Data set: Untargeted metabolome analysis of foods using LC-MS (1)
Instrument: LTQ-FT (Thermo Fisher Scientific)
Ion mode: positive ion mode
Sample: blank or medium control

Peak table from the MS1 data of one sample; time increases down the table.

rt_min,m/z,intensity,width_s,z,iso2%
5.06,613.827,7.1e3,14,-,-
5.40,324.207,9.8e3,25,-,-
6.14,324.207,1.0e4,62,-,-
7.09,324.207,1.1e4,69,-,-
7.86,324.207,1.1e4,63,-,-
8.84,324.207,1.0e4,15,1,-
9.10,324.207,1.0e4,19,-,-
9.41,324.207,9.5e3,17,-,-
10.16,324.207,1.1e4,172,-,-
10.49,413.266,7.7e3,24,1,-
12.75,199.988,7.1e3,10,-,-
12.75,227.983,6.4e3,7,-,-
13.17,324.207,1.0e4,66,-,-
13.52,214.003,1.3e4,29,1,-
13.63,214.003,1.6e4,25,1,-
13.93,324.207,1.1e4,91,1,-
13.93,613.811,6.7e3,38,-,-
15.69,324.207,1.0e4,62,-,-
18.39,324.207,1.1e4,351,1,-
23.19,324.207,1.1e4,90,-,-
24.61,324.207,1.1e4,32,-,-
25.11,324.207,1.0e4,83,-,-
28.80,199.988,6.2e3,19,-,-
29.80,324.207,1.1e4,247,-,-
30.55,324.207,1.0e4,44,1,-
31.52,324.207,1.1e4,166,1,-
34.75,324.207,9.5e3,35,-,-
35.40,324.207,9.9e3,25,-,-
36.19,324.207,1.0e4,80,-,-
37.73,324.207,1.0e4,119,1,-
39.11,324.207,9.8e3,23,-,-
41.02,324.207,1.1e4,193,-,-
41.93,564.358,7.7e3,16,1,-
42.80,608.385,8.1e3,13,1,-
42.94,690.498,6.3e3,15,-,-
43.54,652.410,8.0e3,15,1,-
44.10,613.803,6.4e3,34,-,-
44.18,324.207,1.0e4,128,-,-
44.18,690.540,7.0e3,47,-,-
44.18,613.816,6.7e3,25,-,-
45.16,690.552,6.2e3,21,-,-
45.31,690.545,6.3e3,14,-,-
45.96,690.554,6.5e3,45,-,-
46.31,690.541,6.3e3,45,-,-
46.35,690.530,6.5e3,15,-,-
46.63,613.831,6.6e3,26,-,-
46.92,690.531,7.1e3,23,-,-
47.20,613.797,6.6e3,19,-,-
47.31,690.544,6.3e3,15,-,-
47.74,613.809,7.6e3,28,-,-
48.07,690.520,6.7e3,28,-,-
48.25,690.551,7.1e3,11,-,-
48.25,613.824,6.8e3,17,-,-
48.89,613.829,6.3e3,14,-,-
49.00,690.531,7.1e3,31,-,-
49.07,613.805,7.4e3,16,-,-
49.14,391.284,1.6e4,4066,-,-
49.22,690.519,6.7e3,40,-,-
49.93,613.807,7.0e3,33,-,-
49.93,690.530,6.8e3,34,-,-
50.56,613.800,7.3e3,14,-,-
50.59,690.519,7.5e3,16,-,-
50.90,690.530,6.7e3,35,-,-
50.94,613.804,6.6e3,9,-,-
51.04,613.819,6.8e3,22,-,-
51.18,690.547,6.7e3,22,-,-
51.30,1075.848,6.6e3,42,-,-
51.36,986.358,7.2e3,13,-,-
51.39,690.528,6.9e3,32,-,-
51.58,690.545,7.5e3,15,-,-
51.88,690.522,7.6e3,24,-,-
51.91,613.801,7.4e3,26,-,-
52.13,690.545,7.5e3,10,-,-
52.36,690.521,6.9e3,15,-,-
52.39,613.820,7.2e3,6,-,-
52.45,986.278,6.6e3,22,-,-
52.51,613.828,7.4e3,13,-,-
52.55,613.808,7.2e3,38,-,-
52.67,1076.121,6.3e3,21,-,-
52.80,613.801,6.7e3,40,-,-
52.83,690.522,7.2e3,38,-,-
52.93,690.510,7.4e3,21,-,-
53.12,1075.666,6.8e3,27,-,-
53.28,613.806,7.2e3,17,-,-
53.34,690.545,7.4e3,10,-,-
53.34,613.817,7.0e3,8,-,-
53.51,690.533,7.4e3,14,-,-
53.60,690.497,6.9e3,10,-,-
53.60,613.780,6.8e3,8,-,-
53.85,690.521,6.7e3,17,-,-
53.85,613.801,6.6e3,44,-,-
53.99,690.515,6.9e3,43,-,-
54.52,613.772,6.5e3,17,-,-
54.60,613.792,6.3e3,35,-,-
54.78,613.819,7.0e3,13,-,-
54.78,690.543,6.8e3,13,-,-
55.07,324.207,9.8e3,78,-,-
55.18,690.521,6.8e3,34,-,-
55.18,613.802,6.7e3,30,-,-
55.33,324.207,1.0e4,32,-,-
55.57,690.506,6.5e3,15,-,-
55.81,690.535,6.2e3,10,-,-
55.88,613.796,6.9e3,12,-,-
55.88,690.519,6.7e3,12,-,-
56.01,613.773,6.3e3,14,-,-
56.04,690.509,6.4e3,10,-,-
56.04,613.787,6.2e3,10,-,-
56.28,613.805,6.9e3,27,-,-
56.40,690.517,7.2e3,45,-,-
56.40,613.795,7.1e3,33,-,-
56.49,613.779,6.3e3,6,-,-
56.56,613.812,6.9e3,10,-,-
56.62,324.207,1.0e4,111,-,-
56.76,613.781,7.2e3,24,-,-
56.83,690.499,7.6e3,20,-,-
56.93,690.507,6.7e3,8,-,-
57.23,690.509,6.6e3,15,-,-
57.41,613.797,6.3e3,37,-,-
57.62,613.832,6.5e3,10,-,-
57.65,613.824,6.9e3,24,-,-
57.72,613.815,6.7e3,18,-,-
57.75,690.545,7.3e3,15,-,-
57.91,613.802,6.6e3,8,-,-
57.97,613.794,6.4e3,10,-,-
58.23,690.516,6.9e3,13,-,-
58.23,613.796,6.7e3,11,-,-
58.29,613.819,6.8e3,29,-,-
58.39,690.528,7.0e3,24,-,-
58.46,324.207,9.8e3,60,-,-
58.62,613.811,7.0e3,31,-,-
58.88,613.802,7.0e3,16,-,-
59.31,324.207,9.3e3,24,-,-
59.45,690.505,6.8e3,24,-,-
59.57,324.207,9.8e3,58,-,-
59.68,613.807,6.6e3,10,-,-
59.68,690.531,6.3e3,14,-,-
59.93,690.506,6.8e3,42,-,-
60.00,613.788,6.8e3,23,-,-
60.12,613.797,7.0e3,44,-,-
60.15,690.514,6.6e3,27,-,-
60.61,613.819,6.8e3,24,-,-
60.61,690.543,6.8e3,24,-,-
60.91,613.814,6.9e3,11,-,-
61.05,613.800,6.3e3,32,-,-
61.49,690.512,6.5e3,14,-,-
61.86,613.812,6.7e3,12,-,-
61.93,613.784,6.3e3,14,-,-
62.03,324.207,9.5e3,13,-,-
62.03,690.529,7.1e3,43,-,-
62.07,613.801,7.0e3,13,-,-
62.40,535.838,9.3e3,7,-,-
62.50,613.810,6.6e3,9,-,-
62.59,613.792,7.3e3,21,-,-
62.59,690.507,6.4e3,11,-,-
62.62,690.519,7.4e3,29,-,-
62.65,244.191,8.1e3,19,-,-
62.98,613.816,7.5e3,10,-,-
62.98,690.543,7.0e3,12,-,-
63.23,613.785,6.8e3,19,-,-
63.23,690.505,6.5e3,19,-,-
63.33,690.488,7.0e3,17,-,-
63.33,613.768,6.7e3,8,-,-
63.46,613.773,6.4e3,7,-,-
63.52,613.784,6.9e3,15,-,-
63.52,690.506,6.5e3,15,-,-
63.68,613.807,7.4e3,15,-,-
63.77,613.786,6.3e3,12,-,-
63.90,324.207,8.9e3,14,-,-
63.90,690.485,6.4e3,23,-,-
64.00,690.498,6.6e3,10,-,-
64.41,690.510,6.6e3,8,-,-
64.44,324.207,9.4e3,115,1,-
64.60,613.779,6.4e3,24,-,-
64.64,690.498,6.8e3,22,-,-
64.78,378.248,7.4e3,536,-,-
64.87,613.817,7.3e3,17,-,-
64.97,690.541,7.4e3,13,-,-
64.97,613.809,7.0e3,22,-,-
65.03,690.531,7.0e3,14,-,-
65.16,690.512,6.9e3,16,-,-
65.16,613.791,6.5e3,22,-,-
65.50,690.522,6.9e3,30,-,-
65.60,690.532,7.5e3,20,-,-
65.60,613.802,7.3e3,28,-,-
65.70,690.509,7.3e3,12,-,-
65.70,613.789,7.1e3,10,-,-
65.93,690.539,7.1e3,26,-,-
65.93,613.816,6.9e3,32,-,-
66.20,324.207,9.2e3,18,-,-
66.23,690.550,6.3e3,17,-,-
66.35,613.806,8.2e3,11,-,-
66.44,690.514,6.6e3,5,-,-
66.44,613.795,6.5e3,19,-,-
66.52,324.207,9.4e3,49,-,-
66.84,613.793,7.6e3,7,-,-
66.96,613.821,6.8e3,14,-,-
66.96,690.548,6.6e3,30,-,-
67.07,613.803,6.7e3,14,-,-
67.54,690.512,6.7e3,23,-,-
67.57,613.795,6.8e3,16,-,-
67.69,690.525,7.3e3,30,-,-
67.69,613.802,7.1e3,25,-,-
68.07,690.513,7.7e3,31,-,-
68.07,613.792,7.3e3,31,-,-
68.13,324.207,9.5e3,91,1,-
68.13,613.822,6.6e3,16,-,-
68.36,613.800,7.9e3,18,-,-
68.36,613.810,6.2e3,5,-,-
68.41,690.502,6.7e3,7,-,-
68.41,613.783,6.4e3,7,-,-
68.55,690.547,7.1e3,10,-,-
68.55,613.821,6.8e3,8,-,-
68.60,535.838,1.6e4,7,-,-
68.60,199.988,8.5e3,7,-,-
68.60,690.532,8.4e3,13,-,-
68.60,613.811,8.0e3,12,-,-
68.66,690.506,6.5e3,5,-,-
68.69,690.517,6.3e3,8,-,-
68.74,378.248,6.7e3,37,-,-
68.83,690.533,6.8e3,44,-,-
68.89,613.807,7.1e3,21,-,-
68.92,324.207,9.0e3,53,1,-
68.92,690.514,6.6e3,13,-,-
68.92,613.793,6.4e3,7,-,-
69.10,613.821,6.7e3,10,-,-
69.13,690.544,7.3e3,28,-,-
69.23,408.277,6.8e3,192,-,-
69.29,613.810,6.6e3,13,-,-
69.54,613.848,6.7e3,16,-,-
69.54,690.581,6.3e3,7,-,-
69.72,613.827,7.1e3,9,-,-
69.84,613.817,6.8e3,16,-,-
69.90,613.838,6.4e3,16,-,-
69.96,613.807,6.3e3,7,-,-
70.07,690.552,6.9e3,27,-,-
70.07,613.829,6.7e3,9,-,-
70.14,613.810,6.6e3,9,-,-
70.37,690.535,7.3e3,12,-,-
70.46,613.804,8.0e3,9,-,-
70.61,324.207,9.0e3,80,-,-
71.06,690.551,7.0e3,22,-,-
71.12,613.823,7.1e3,24,-,-
71.26,324.207,9.6e3,95,-,-
71.33,690.569,7.1e3,12,-,-
71.42,613.823,6.8e3,12,-,-
71.46,343.266,6.3e3,168,-,-
71.49,364.269,9.4e3,174,-,-
71.49,346.258,6.2e3,12,-,-
71.52,613.801,7.0e3,9,-,-
71.52,690.517,6.9e3,6,-,-
71.65,346.259,7.3e3,31,-,-
71.77,249.206,6.7e3,11,1,-
71.92,690.542,7.1e3,28,-,-
71.92,408.277,6.9e3,185,1,14
71.98,249.206,1.0e4,13,1,-
71.98,613.841,6.9e3,26,-,-
72.04,266.232,7.2e3,22,1,-
72.10,249.206,1.0e4,15,-,-
72.13,613.855,7.3e3,7,-,-
72.13,690.585,6.9e3,11,-,-
72.17,404.206,1.3e5,22,1,2
72.17,790.378,7.5e4,16,1,10
72.17,811.308,7.3e3,13,1,-
72.19,387.180,6.8e4,18,1,3
72.19,432.238,1.6e4,22,1,-
72.22,418.222,4.9e4,26,1,3
72.22,409.162,1.1e4,24,-,-
72.51,346.258,6.9e3,49,1,-
72.60,364.269,9.6e3,25,1,-
72.63,324.207,8.0e3,7,1,-
72.73,324.207,8.4e3,13,-,-
72.76,690.533,9.0e3,8,-,-
72.86,424.941,1.1e4,11,-,-
72.86,920.696,7.3e3,10,-,-
72.91,613.801,2.5e4,11,-,-
72.91,253.079,1.1e4,5,-,-
72.91,255.089,7.1e3,16,-,-
72.91,920.664,6.8e3,15,-,-
72.94,552.422,1.6e4,11,-,-
72.98,255.092,2.8e4,9,-,-
73.01,613.818,3.9e4,7,-,-
73.01,789.186,3.0e4,11,-,-
73.01,394.598,2.3e4,31,-,-
73.01,450.502,1.1e4,12,-,-
73.01,1109.517,8.5e3,12,-,-
73.01,517.469,7.8e3,12,-,-
73.01,858.129,7.7e3,31,-,-
73.04,613.827,4.1e4,7,-,-
73.04,859.125,1.2e4,24,1,-
73.04,450.221,6.2e3,23,-,-
73.06,255.092,5.2e4,11,-,-
73.06,253.079,3.5e4,8,-,-
73.06,394.588,2.7e4,20,-,-
73.09,690.531,5.9e4,20,-,-
73.09,613.808,5.9e4,18,-,-
73.09,789.166,4.2e4,8,-,-
73.09,552.429,4.2e4,15,-,-
73.09,1381.002,2.9e4,13,-,-
73.09,613.689,2.5e4,27,-,-
73.09,460.357,2.5e4,17,-,-
73.09,920.690,2.4e4,13,-,-
73.09,1104.820,2.1e4,13,-,-
73.09,966.115,1.9e4,26,-,-
73.09,561.631,1.7e4,27,-,-
73.09,841.122,1.6e4,28,-,-
73.09,840.140,1.6e4,27,-,-
73.09,560.756,1.6e4,27,-,-
73.09,516.230,1.5e4,22,-,-
73.09,517.343,1.5e4,22,-,-
73.09,963.529,1.2e4,26,-,-
73.09,516.724,1.0e4,26,-,-
73.09,451.068,9.4e3,28,-,-
73.12,253.082,1.5e5,26,1,16
73.12,505.153,7.5e4,20,1,-
73.12,843.093,5.4e4,26,-,-
73.12,562.949,5.2e4,26,-,-
73.12,517.716,5.2e4,27,-,-
73.12,690.522,5.1e4,17,-,-
73.12,519.209,5.0e4,27,1,-
73.12,964.820,4.9e4,27,-,-
73.12,614.737,4.7e4,27,-,-
73.12,962.240,4.6e4,26,-,-
73.12,562.070,4.5e4,27,-,-
73.12,750.201,4.5e4,27,-,-
73.12,612.644,4.4e4,26,-,-
73.12,1120.607,4.1e4,27,-,-
73.12,747.086,4.0e4,27,-,-
73.12,516.972,4.0e4,27,-,-
73.12,613.815,4.0e4,5,-,-
73.12,967.414,3.9e4,27,-,-
73.12,561.194,3.9e4,26,-,-
73.12,748.640,3.6e4,27,-,-
73.12,394.594,3.6e4,8,-,-
73.12,1122.354,3.5e4,24,-,-
73.12,424.946,3.4e4,17,-,-
73.12,959.674,3.4e4,27,-,-
73.12,673.218,3.4e4,26,-,-
73.12,1127.629,3.3e4,26,-,-
73.12,610.565,3.2e4,26,-,-
73.12,524.137,3.2e4,22,2,-
73.12,518.461,3.1e4,26,-,-
73.12,481.132,2.8e4,26,-,-
73.12,846.066,2.6e4,24,-,-
73.12,847.062,2.6e4,26,-,-
73.12,424.941,2.4e4,13,-,-
73.12,839.161,2.4e4,24,-,-
73.12,518.835,2.2e4,30,-,-
73.12,615.789,2.2e4,26,-,-
73.12,479.849,2.1e4,24,-,-
73.12,483.070,2.0e4,26,-,-
73.12,483.719,2.0e4,28,-,-
73.12,1353.986,1.9e4,24,-,-
73.12,480.490,1.8e4,26,-,-
73.12,520.712,1.8e4,27,-,-
73.12,845.072,1.7e4,32,-,-
73.12,518.088,1.7e4,27,-,-
73.12,450.503,1.6e4,19,-,-
73.12,562.509,1.5e4,30,-,-
73.12,960.955,1.4e4,24,-,-
73.12,368.288,1.4e4,18,-,-
73.12,1129.399,1.4e4,27,-,-
73.12,564.716,1.2e4,29,-,-
73.12,520.084,1.2e4,24,-,-
73.12,559.884,1.2e4,26,-,-
73.12,564.273,1.1e4,26,-,-
73.12,448.259,1.1e4,22,-,-
73.12,565.603,1.1e4,26,-,-
73.12,480.811,1.0e4,27,-,-
73.12,605.050,1.0e4,19,-,-
73.12,449.378,1.0e4,26,-,-
73.12,520.334,1.0e4,15,-,-
73.12,558.581,8.8e3,12,-,-
73.12,254.092,7.6e3,27,-,-
73.15,505.164,1.2e6,20,1,5
73.15,650.176,1.4e5,22,2,-
73.15,776.216,9.3e4,22,2,-
73.15,855.132,1.6e4,30,1,109
73.15,1348.910,1.5e4,28,-,-
73.15,751.767,1.4e4,27,-,-
73.15,460.350,1.4e4,12,-,-
73.15,502.197,1.3e4,13,-,-
73.15,254.083,1.1e4,24,-,-
73.15,1118.864,1.1e4,27,-,-
73.15,250.683,8.0e3,15,-,-
73.15,394.582,7.7e3,15,-,-
73.17,253.085,5.4e6,26,1,-
73.17,674.480,1.8e4,26,-,-
73.17,658.162,1.7e4,13,2,-
73.17,650.157,1.0e4,20,2,-
73.17,650.085,9.9e3,15,-,-
73.17,532.123,9.9e3,15,-,-
73.17,957.121,9.8e3,20,-,-
73.17,745.539,9.5e3,27,-,-
73.17,505.141,9.2e3,22,1,-
73.17,749.420,8.6e3,28,-,-
73.17,603.054,8.1e3,28,-,-
73.17,605.088,7.6e3,26,-,-
73.20,613.826,5.4e4,8,-,-
73.20,1124.107,4.1e4,28,-,-
73.20,789.197,3.9e4,12,-,-
